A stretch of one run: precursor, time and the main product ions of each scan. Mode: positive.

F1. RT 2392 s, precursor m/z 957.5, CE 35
871.4	1000
829.4	856
939.5	619
703.3	498
855.4	376
787.4	307
713.4	192
631.3	149
785.4	146
547.3	122
897.4	109
609.3	109
911.4	103
799.3	101
813.4	101
940.5	99
647.3	95
729.3	94
895.5	91
675.3	84
843.4	83
639.4	73

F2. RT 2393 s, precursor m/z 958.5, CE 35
872.4	1000
830.4	698
940.5	616
871.5	449
829.4	383
856.5	334
704.3	305
703.3	301
939.6	254
788.4	193
855.5	141
787.4	135
631.3	129
870.9	126
786.4	110
632.3	102
898.4	97
713.5	91
714.4	89
547.3	87
941.6	87
912.5	85

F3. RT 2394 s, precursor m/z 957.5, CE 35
871.4	1000
829.4	572
939.5	390
703.3	240
855.4	200
787.4	158
631.3	102
713.4	94
547.4	79
729.4	76
785.4	72
609.4	69
803.6	67
799.4	62
693.4	58
813.4	58
647.3	56
897.5	51
895.5	51
911.5	50
773.5	47
940.5	46

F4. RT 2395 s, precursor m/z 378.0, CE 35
310.0	1000

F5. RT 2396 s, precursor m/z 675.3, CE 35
660.3	1000
657.3	357
644.3	330
661.3	227
643.3	207
645.3	172
658.3	56
555.3	56
617.3	38
616.3	36

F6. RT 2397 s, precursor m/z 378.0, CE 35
310.0	1000

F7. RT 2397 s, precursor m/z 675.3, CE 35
660.3	1000
644.3	761
657.3	751
643.3	416
645.3	293
661.3	196
658.3	92
616.3	65
555.2	54
617.3	39
557.3	38
556.3	31

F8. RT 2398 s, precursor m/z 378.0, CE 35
310.0	1000

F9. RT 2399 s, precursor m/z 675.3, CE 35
657.2	1000
644.3	948
660.3	618
643.3	456
645.3	375
661.3	126
658.4	119
616.3	101
557.2	47
646.3	39
617.3	34
555.2	33

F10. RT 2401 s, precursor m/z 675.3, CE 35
657.3	1000
644.3	944
643.3	446
645.3	386
660.2	360
658.3	130
616.3	98
661.3	72
557.3	41
497.2	35

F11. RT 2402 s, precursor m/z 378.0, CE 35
310.0	1000

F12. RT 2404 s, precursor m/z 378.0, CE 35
310.0	1000

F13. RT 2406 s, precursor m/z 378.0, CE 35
310.0	1000

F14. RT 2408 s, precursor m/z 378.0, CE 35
310.0	1000

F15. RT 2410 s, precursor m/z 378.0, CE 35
310.0	1000

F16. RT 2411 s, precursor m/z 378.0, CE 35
310.0	1000

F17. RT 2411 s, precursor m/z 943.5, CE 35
631.2	1000
925.5	996
715.4	663
632.3	321
714.4	297
781.5	273
633.4	195
780.4	178
924.5	167
845.5	160
713.4	158
469.2	156
697.4	153
898.4	148
857.5	137
899.3	128
699.4	122
649.3	119
885.2	117
897.4	117
650.3	101
423.2	89

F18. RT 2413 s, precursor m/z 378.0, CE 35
310.0	1000

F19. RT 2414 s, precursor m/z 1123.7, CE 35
1065.6	1000
1105.7	253
994.6	77
1037.6	36
1095.6	34

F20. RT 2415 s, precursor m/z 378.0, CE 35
310.0	1000

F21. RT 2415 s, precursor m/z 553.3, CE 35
483.3	1000
391.3	186
455.3	148
535.3	141
387.2	82
484.2	63
259.1	60
331.2	49
441.2	44
373.2	39
359.1	39
203.1	33

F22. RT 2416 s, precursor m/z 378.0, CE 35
309.9	1000

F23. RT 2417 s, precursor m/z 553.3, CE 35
483.3	1000
391.3	236
455.2	161
535.3	142
387.2	74
259.2	72
484.3	52
331.2	46
203.2	39
441.2	36
373.2	32

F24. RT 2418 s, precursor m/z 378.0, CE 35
310.0	1000

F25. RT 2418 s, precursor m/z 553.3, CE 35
483.3	1000
391.3	242
455.2	163
535.3	151
484.4	79
259.1	67
387.1	65
331.2	55
373.2	48
359.2	34
441.3	33

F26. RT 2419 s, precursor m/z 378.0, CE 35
310.0	1000

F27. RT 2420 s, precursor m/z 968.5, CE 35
806.4	1000
950.3	587
949.6	507
853.8	428
575.3	426
644.4	379
863.5	376
805.6	363
455.2	337
383.3	332
481.3	318
585.0	290
593.4	277
511.1	253
881.4	246
592.6	228
599.3	228
854.8	221
463.5	214
541.2	196
923.6	187
922.5	182

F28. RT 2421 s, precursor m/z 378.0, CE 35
310.0	1000

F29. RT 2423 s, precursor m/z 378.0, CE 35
310.0	1000

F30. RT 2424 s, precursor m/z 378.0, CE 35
310.0	1000

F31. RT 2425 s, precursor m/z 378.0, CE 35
310.0	1000

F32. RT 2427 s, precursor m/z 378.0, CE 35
310.0	1000

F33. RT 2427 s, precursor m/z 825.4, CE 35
437.3	1000
455.2	744
613.2	587
631.0	240
807.3	206
409.3	175
781.5	155
737.4	136
595.3	112
567.5	105
397.3	99
806.5	98
739.4	82
789.2	79
597.4	76
353.0	65
469.4	59
653.4	51
751.3	51
779.4	49
771.4	48
316.8	47

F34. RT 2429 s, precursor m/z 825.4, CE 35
437.3	1000
613.2	712
455.4	697
631.1	260
807.3	252
409.3	217
567.4	170
806.5	119
454.7	107
595.3	103
397.4	100
781.4	97
737.5	80
789.4	79
739.4	78
779.3	70
352.9	68
317.0	64
751.4	48
597.4	46
753.1	42
469.2	42

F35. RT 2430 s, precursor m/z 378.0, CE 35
310.0	1000

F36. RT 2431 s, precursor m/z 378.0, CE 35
310.0	1000

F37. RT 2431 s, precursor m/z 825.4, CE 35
437.3	1000
455.3	827
613.2	666
807.3	305
631.0	239
409.4	174
567.4	154
806.4	142
397.4	120
781.5	103
352.9	102
751.4	97
779.4	92
609.3	87
789.4	73
780.4	70
597.3	70
469.4	67
739.4	62
653.2	55
595.2	55
737.5	54

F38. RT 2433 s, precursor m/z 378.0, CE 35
310.0	1000

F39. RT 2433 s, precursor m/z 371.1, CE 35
315.1	1000
311.1	774
353.1	404
217.1	160
153.1	142
303.1	120
325.1	77
283.2	59
343.1	56
335.1	50
287.2	43
313.1	31

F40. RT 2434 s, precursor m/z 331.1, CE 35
316.1	1000
317.1	49

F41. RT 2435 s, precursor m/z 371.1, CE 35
315.1	1000
311.1	789
353.1	410
217.1	150
153.0	136
303.2	114
325.2	92
283.1	64
335.2	60
343.2	55
287.1	36

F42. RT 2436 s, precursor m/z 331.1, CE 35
316.1	1000
317.2	54

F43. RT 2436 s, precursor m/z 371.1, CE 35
315.1	1000
311.1	794
353.1	371
217.1	161
153.0	140
303.1	115
325.1	80
283.0	58
343.2	54
335.1	50
287.2	45

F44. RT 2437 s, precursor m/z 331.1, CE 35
316.1	1000
317.1	52

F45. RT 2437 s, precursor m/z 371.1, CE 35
315.1	1000
311.1	787
353.1	411
217.2	156
153.0	139
303.2	124
325.2	80
343.1	62
283.2	56
335.2	51
287.0	39

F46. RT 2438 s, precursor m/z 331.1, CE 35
316.1	1000
317.1	53

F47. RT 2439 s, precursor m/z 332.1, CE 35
317.1	1000
316.3	129
318.1	47

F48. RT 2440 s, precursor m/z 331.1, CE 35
316.1	1000
317.2	46

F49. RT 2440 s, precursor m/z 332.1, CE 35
317.1	1000
316.4	140
318.1	58

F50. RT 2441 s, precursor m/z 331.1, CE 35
316.1	1000
317.1	47

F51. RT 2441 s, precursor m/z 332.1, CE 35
317.1	1000
316.4	154
318.1	56

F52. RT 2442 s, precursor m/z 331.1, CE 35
316.1	1000
317.1	55

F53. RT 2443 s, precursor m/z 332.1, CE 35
317.1	1000
316.1	362
318.1	35

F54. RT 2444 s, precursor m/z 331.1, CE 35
316.1	1000
317.1	43

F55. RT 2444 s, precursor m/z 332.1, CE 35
317.1	1000
316.1	387
318.1	37

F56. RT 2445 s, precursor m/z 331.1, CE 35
316.1	1000
317.1	43

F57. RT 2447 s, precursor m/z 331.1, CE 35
316.1	1000
317.2	49

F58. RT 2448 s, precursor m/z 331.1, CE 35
316.1	1000
317.2	53

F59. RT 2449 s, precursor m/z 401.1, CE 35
383.2	1000
329.1	195

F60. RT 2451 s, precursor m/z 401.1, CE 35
383.2	1000
329.1	189

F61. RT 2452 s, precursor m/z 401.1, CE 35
383.2	1000
329.1	171

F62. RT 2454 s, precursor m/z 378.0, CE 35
310.0	1000

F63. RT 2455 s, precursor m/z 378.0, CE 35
310.0	1000

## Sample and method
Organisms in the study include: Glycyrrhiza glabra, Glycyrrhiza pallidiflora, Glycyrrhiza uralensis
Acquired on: LTQ-FT (Thermo Fisher Scientific)
Sample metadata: tissue: leaf; isolate: KDRI2022_SE34_GU0001; organism: Glycyrrhiza uralensis
Title: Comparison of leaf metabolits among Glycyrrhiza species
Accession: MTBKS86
